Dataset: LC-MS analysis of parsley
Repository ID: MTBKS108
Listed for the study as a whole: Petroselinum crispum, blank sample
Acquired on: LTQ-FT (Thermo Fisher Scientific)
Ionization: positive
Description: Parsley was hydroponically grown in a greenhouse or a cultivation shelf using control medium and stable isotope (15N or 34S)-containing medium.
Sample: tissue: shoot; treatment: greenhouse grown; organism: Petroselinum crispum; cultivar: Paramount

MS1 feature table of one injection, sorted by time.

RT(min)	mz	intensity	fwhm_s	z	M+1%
46.60	531.3018	4.4e4	17	-	-
46.63	596.1534	6.6e4	16	-	-
46.63	596.1370	2.6e4	16	-	-
46.67	1189.2573	4.6e4	14	1	52
46.67	480.4416	2.6e4	47	-	-
46.70	562.2138	7.5e4	14	1	25
46.73	1065.3107	4.8e4	23	1	53
46.73	699.3808	2.9e4	18	1	37
46.73	545.1874	2.7e4	16	-	-
46.77	612.2504	6.1e4	15	1	37
46.77	526.2089	2.7e4	24	-	-
46.80	307.1024	8.9e4	17	1	16
46.80	589.1921	4.2e4	19	1	38
46.80	425.0929	3.1e4	18	-	-
46.84	770.4573	6.7e4	12	1	35
46.84	1231.3007	3.1e4	8	1	45
46.87	813.2095	7.3e4	12	1	42
46.87	398.2175	5.1e4	14	1	25
46.91	1261.3116	9.2e4	12	1	60
46.91	845.4392	3.8e4	18	1	29
46.98	508.2393	6.1e4	16	1	20
46.98	467.2855	3.8e4	12	-	-
47.01	526.1662	3.6e4	19	-	-
47.07	1189.2560	9.5e4	17	1	55
47.07	581.5615	3.7e4	29	-	-
47.07	649.9755	3.3e4	31	-	-
47.07	596.1854	2.8e4	21	-	-
47.07	613.8690	2.7e4	29	-	-
47.17	605.3752	1.3e5	13	1	37
47.17	183.0862	4.3e4	49	-	-
47.17	650.4330	2.6e4	11	-	-
47.20	643.3309	7.7e4	13	1	27
47.20	518.3179	4.8e4	12	1	20
47.20	596.1372	2.6e4	27	-	-
47.23	526.1804	3.7e4	44	-	-
47.23	1381.1659	2.8e4	36	-	-
47.23	690.6098	2.7e4	43	-	-
47.26	339.0922	4.4e4	8	-	-
47.26	526.1744	3.3e4	27	-	-
47.29	548.3469	7.4e4	18	1	24
47.29	525.2709	4.1e4	15	-	-
47.29	503.2887	3.4e4	11	-	-
47.29	632.2560	3.4e4	10	-	-
47.29	736.6631	3.0e4	10	-	-
47.32	498.2551	7.4e4	13	1	25
47.32	669.1675	3.8e4	24	-	-
47.32	581.5522	3.0e4	20	-	-
47.32	465.1395	3.0e4	12	-	-
47.32	575.3281	2.8e4	14	-	-
47.32	614.2086	2.8e4	12	-	-
47.36	535.1089	1.2e5	16	1	24
47.36	510.2549	1.0e5	18	1	22
47.36	649.9862	3.6e4	33	-	-
47.36	729.2768	2.6e4	16	-	-
47.42	1245.3166	8.6e4	16	1	55
47.42	581.5721	3.8e4	24	-	-
47.42	492.2445	3.8e4	20	1	33
47.42	635.2723	3.4e4	26	1	47
47.42	1051.2581	3.2e4	15	1	57
47.42	613.8777	2.9e4	55	-	-
47.49	784.4370	1.2e5	13	1	32
47.49	1215.3064	4.9e4	19	1	59
47.49	477.1396	2.6e4	21	-	-
47.53	476.2494	4.3e4	19	1	28
47.60	436.2180	4.7e4	20	1	28
47.60	663.2670	4.4e4	15	1	34
47.60	183.0863	3.3e4	15	-	-
47.60	845.4394	3.0e4	17	1	50
47.67	479.1187	8.2e4	28	1	29
47.70	593.2809	5.0e4	12	1	31
47.73	525.3636	5.4e4	15	1	25
47.76	451.0872	6.0e4	17	1	26
47.76	997.3194	3.7e4	13	1	40
47.76	459.1499	3.2e4	17	-	-
47.79	622.4011	5.8e4	17	1	29
47.79	649.4010	5.1e4	13	1	29
47.79	342.2304	4.9e4	13	2	29
47.79	476.2887	4.4e4	15	1	22
47.79	823.2656	4.2e4	13	1	41
47.79	375.1551	3.5e4	13	1	21
47.79	523.3482	2.6e4	37	-	-
47.82	900.3787	1.3e5	11	1	49
47.82	687.3569	3.0e4	17	1	36
47.88	183.0860	3.5e4	29	-	-
47.88	1084.2668	2.8e4	19	1	50
47.88	997.2632	2.7e4	15	1	58
47.91	865.2200	1.3e5	11	1	49
47.91	530.3068	8.9e4	13	1	16
47.94	737.2301	8.7e4	13	1	42
47.94	592.3730	6.2e4	18	1	30
47.94	399.1652	4.9e4	17	1	29
47.94	433.1052	4.7e4	19	1	31
47.94	581.5759	4.7e4	9	-	-
47.94	526.1932	3.5e4	8	-	-
47.94	592.3546	3.0e4	21	1	26
47.98	636.3810	9.4e4	15	1	33
47.98	569.2972	4.1e4	15	1	18
47.98	567.3418	3.8e4	14	-	-
47.98	581.5864	3.6e4	35	-	-
47.98	828.4628	3.1e4	15	1	40
47.98	677.2829	2.6e4	15	1	44
48.04	681.1670	1.3e5	12	1	33
48.04	464.2495	6.5e4	14	-	-
48.04	1083.2635	6.2e4	19	-	-
48.04	507.1863	5.3e4	12	1	22
48.07	486.2550	1.0e5	12	1	22
48.07	436.2181	5.4e4	18	1	25
48.07	542.2239	4.0e4	16	1	30
48.07	649.9645	3.5e4	10	-	-
48.07	339.0923	2.8e4	14	-	-
48.07	492.2443	2.6e4	16	-	-
48.11	1123.3163	3.2e4	10	-	-
48.11	723.1412	2.7e4	12	-	-
48.14	521.1297	8.7e4	10	-	-
48.14	526.1755	3.9e4	19	-	-
48.14	613.8676	3.2e4	13	-	-
48.14	655.1775	2.8e4	8	-	-
48.18	1301.2252	8.7e4	15	1	56
48.18	183.0864	4.4e4	32	-	-
48.18	130.2339	3.3e4	8	-	-
48.21	480.4295	3.7e4	25	-	-
48.21	271.0601	2.7e4	21	-	-
48.27	613.8789	5.0e4	25	-	-
48.27	581.5604	4.8e4	19	-	-
48.27	690.6106	3.8e4	9	-	-
48.27	480.4224	3.5e4	19	-	-
48.30	962.2469	7.0e4	47	-	-
48.30	526.2091	3.2e4	10	-	-
48.30	480.4924	2.8e4	47	-	-
48.32	581.5803	1.1e5	16	-	-
48.32	650.0002	9.5e4	12	1	26
48.32	646.2223	8.9e4	15	-	-
48.32	613.8904	7.2e4	14	-	-
48.32	736.6635	6.9e4	16	-	-
48.32	690.6236	6.9e4	14	-	-
48.32	967.4204	6.2e4	94	-	-
48.32	959.6815	6.1e4	38	-	-
48.32	651.2135	5.8e4	25	1	29
48.32	562.0730	5.6e4	86	-	-
48.32	552.5026	5.6e4	14	-	-
48.32	1124.1148	5.4e4	37	-	-
48.32	480.4324	5.3e4	15	-	-
48.32	849.9910	4.9e4	7	-	-
48.32	563.8339	4.6e4	35	-	-
48.32	610.5688	4.6e4	39	-	-
48.32	651.2442	3.7e4	23	1	39
48.32	656.1768	3.5e4	16	1	43
48.32	615.7915	3.5e4	37	-	-
48.32	518.0910	3.3e4	35	-	-
48.32	1348.9215	3.3e4	41	-	-
48.32	646.2056	3.0e4	15	1	62
48.32	1343.8855	2.8e4	45	-	-
48.32	651.0626	2.8e4	31	3	60
48.32	502.2769	2.8e4	16	-	-
48.32	641.3523	2.7e4	10	-	-
48.32	661.2613	2.7e4	14	-	-
48.35	526.1946	9.8e4	16	-	-
48.35	964.8265	8.0e4	92	-	-
48.35	614.7399	8.0e4	41	-	-
48.35	656.1622	7.8e4	15	1	36
48.35	562.9521	7.3e4	38	-	-
48.35	480.4401	7.1e4	16	-	-
48.35	654.3121	5.6e4	25	-	-
48.35	516.9743	5.6e4	92	-	-
48.35	561.1968	5.5e4	37	-	-
48.35	677.0212	5.1e4	38	-	-
48.35	648.0259	5.0e4	25	-	-
48.35	1104.9708	4.8e4	16	-	-
48.35	442.0047	4.7e4	12	-	-
48.35	681.1684	4.6e4	12	-	-
48.35	675.7502	4.6e4	31	-	-
48.35	481.1348	4.5e4	37	-	-
48.35	483.7211	4.4e4	27	-	-
48.35	839.1666	4.3e4	37	-	-
48.35	518.8378	4.2e4	49	-	-
48.35	673.2224	4.0e4	45	-	-
48.35	482.1015	3.8e4	33	-	-
48.35	693.4296	3.8e4	8	-	-
48.35	409.2646	3.8e4	10	-	-
48.35	271.0603	3.7e4	15	-	-
48.35	652.1926	3.4e4	17	1	35
48.35	613.6919	3.4e4	35	-	-
48.35	479.8521	3.3e4	35	-	-
48.35	517.3465	3.3e4	25	-	-
48.35	674.4839	3.3e4	45	-	-
48.35	789.2829	3.2e4	36	-	-
48.35	652.2019	3.2e4	16	-	-
48.35	920.8245	2.8e4	35	-	-
48.35	689.1141	2.7e4	21	-	-
48.35	518.4641	2.7e4	41	-	-
48.35	559.4522	2.7e4	37	-	-
48.35	356.4565	2.6e4	25	-	-
48.38	130.2341	1.0e5	23	-	-
48.38	641.3884	8.3e4	16	-	-
48.38	646.2624	7.4e4	12	-	-
48.38	750.2048	7.0e4	38	-	-
48.38	641.4071	6.0e4	12	-	-
48.38	661.2462	4.4e4	14	-	-
48.38	652.1975	3.5e4	15	-	-
48.38	845.0774	3.2e4	27	-	-
